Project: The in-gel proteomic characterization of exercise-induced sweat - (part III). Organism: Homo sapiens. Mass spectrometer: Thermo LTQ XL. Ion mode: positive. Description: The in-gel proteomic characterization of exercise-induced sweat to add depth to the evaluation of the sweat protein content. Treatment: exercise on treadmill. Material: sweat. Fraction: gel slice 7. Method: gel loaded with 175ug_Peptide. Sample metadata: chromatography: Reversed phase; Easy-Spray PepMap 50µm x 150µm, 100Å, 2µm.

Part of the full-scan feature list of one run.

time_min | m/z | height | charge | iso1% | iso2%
42.07 | 1067.092 | 2.1e3 | - | - | -
42.23 | 1554.620 | 5.6e3 | - | - | -
42.39 | 412.292 | 2.9e3 | - | - | -
42.55 | 938.493 | 3.4e3 | - | - | -
42.55 | 1081.563 | 3.4e3 | - | - | -
42.55 | 1001.034 | 3.4e3 | - | - | -
42.86 | 399.163 | 5.9e3 | - | - | -
43.02 | 1204.581 | 3.7e3 | - | - | -
43.34 | 391.044 | 2.9e3 | - | - | -
43.34 | 571.273 | 1.8e3 | - | - | -
43.50 | 361.059 | 2.2e3 | - | - | -
43.65 | 862.921 | 6.9e3 | 2 | 106 | -
43.96 | 401.240 | 1.2e4 | - | - | -
43.96 | 1521.882 | 2.6e3 | - | - | -
44.63 | 1128.920 | 1.1e4 | - | - | -
45.09 | 1172.268 | 1.1e4 | - | - | -
45.25 | 393.298 | 6.0e3 | - | - | -
47.07 | 902.507 | 1.2e4 | - | - | -
47.23 | 447.183 | 1.1e4 | - | - | -
48.00 | 1147.598 | 1.2e4 | - | - | -
48.63 | 1394.974 | 1.2e4 | - | - | -
48.63 | 1531.152 | 1.1e4 | - | - | -
48.96 | 1579.646 | 1.0e4 | - | - | -
49.27 | 1580.980 | 1.2e4 | - | - | -
49.27 | 1640.906 | 7.8e3 | - | - | -
49.59 | 1788.104 | 1.1e4 | - | - | -
49.59 | 1783.604 | 1.1e4 | - | - | -
49.59 | 1641.783 | 1.0e4 | - | - | -
49.74 | 1783.104 | 1.1e4 | - | - | -
49.90 | 1579.314 | 1.1e4 | - | - | -
50.06 | 1780.350 | 9.5e3 | - | - | -
50.06 | 1526.156 | 8.9e3 | - | - | -
50.23 | 377.119 | 1.0e4 | - | - | -
50.39 | 1638.782 | 1.2e4 | - | - | -
50.39 | 1577.200 | 1.2e4 | - | - | -
50.39 | 1790.852 | 1.1e4 | - | - | -
50.39 | 1589.203 | 1.1e4 | - | - | -
50.39 | 1573.867 | 9.6e3 | - | - | -
50.39 | 1569.422 | 8.9e3 | - | - | -
50.39 | 1639.657 | 8.6e3 | - | - | -
